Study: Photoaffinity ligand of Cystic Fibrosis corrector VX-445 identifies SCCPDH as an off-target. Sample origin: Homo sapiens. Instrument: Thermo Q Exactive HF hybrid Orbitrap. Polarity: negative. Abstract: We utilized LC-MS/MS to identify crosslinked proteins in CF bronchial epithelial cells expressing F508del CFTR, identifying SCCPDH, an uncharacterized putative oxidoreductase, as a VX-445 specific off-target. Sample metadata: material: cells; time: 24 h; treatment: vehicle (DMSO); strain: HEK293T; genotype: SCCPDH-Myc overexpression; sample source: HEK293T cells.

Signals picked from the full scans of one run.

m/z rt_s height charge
257.005 147 2.3e4 -
448.180 147 1.2e5 1
483.009 147 5.3e4 -
477.001 147 4.5e4 -
786.531 147 4.4e4 1
391.001 148 5.0e4 -
236.971 148 4.8e4 -
154.992 148 3.5e4 -
192.998 148 9.4e4 -
325.008 148 7.3e4 -
134.030 148 7.1e4 -
789.550 148 3.7e4 -
291.007 149 9.6e4 -
229.952 149 8.6e4 -
189.048 149 6.8e4 -
375.091 149 5.6e4 -
232.975 149 1.9e5 -
231.967 150 2.2e5 -
88.817 150 1.7e5 -
157.011 150 1.5e5 -
89.232 150 1.4e5 -
341.004 150 9.2e4 -
323.007 150 8.7e4 -
447.184 150 6.1e4 -
465.018 150 5.8e4 -
132.867 150 5.5e4 -
160.029 150 8.1e4 -
188.949 150 9.2e4 -
174.059 151 1.8e5 -
885.551 151 1.2e5 -
130.992 151 7.7e4 -
760.515 151 1.4e5 -
373.010 151 9.7e4 -
273.017 151 7.0e4 -
325.008 151 6.6e4 -
234.976 151 9.1e4 -
99.926 151 8.1e4 -
485.338 151 7.1e4 -
244.968 151 4.9e4 -
71.014 152 2.1e5 -
134.030 152 6.8e4 -
483.009 152 4.1e4 -
788.546 152 1.2e5 1
323.013 152 8.3e4 -
288.986 152 5.9e4 -
307.002 152 5.8e4 -
162.998 152 4.7e4 -
189.048 152 4.7e4 -
455.014 152 4.6e4 -
271.001 152 3.6e4 -
144.959 153 4.9e4 -
154.992 153 4.9e4 -
537.017 153 3.9e4 -
221.012 153 1.4e5 -
886.555 153 8.9e4 -
103.003 153 7.4e4 -
135.026 153 1.8e5 -
433.011 153 4.3e4 -
192.989 153 4.2e4 -
481.013 153 3.7e4 -
387.026 154 4.5e4 -
349.013 154 3.6e4 -
174.998 154 2.9e4 -
293.033 154 3.0e4 -
252.088 154 8.7e4 -
405.017 154 6.3e4 -
423.008 154 5.5e4 -
276.991 154 5.5e4 -
337.029 154 4.4e4 -
239.003 154 3.9e4 -
291.007 154 8.3e4 -
155.951 154 8.0e4 -
417.017 154 2.7e4 -
187.037 155 8.6e4 -
175.060 155 3.9e4 -
257.005 155 3.0e4 -
250.995 155 5.0e4 -
152.996 155 4.5e4 -
469.029 155 3.9e4 -
233.004 155 3.5e4 -
417.000 155 3.4e4 -
244.971 155 2.7e4 -
887.567 155 9.0e4 -
285.000 155 3.1e4 -
285.017 155 3.0e4 -
212.997 155 2.6e4 -
226.995 156 6.0e4 -
160.841 156 4.5e4 -
371.014 156 3.5e4 -
515.015 156 3.3e4 -
254.990 156 2.8e4 -
334.997 156 2.8e4 -
159.007 156 2.7e4 -
150.055 156 5.6e4 -
451.002 156 3.7e4 -
185.012 156 3.1e4 -
353.024 156 3.0e4 -
116.024 156 2.5e4 -
331.022 156 3.0e4 -
435.007 156 2.9e4 -
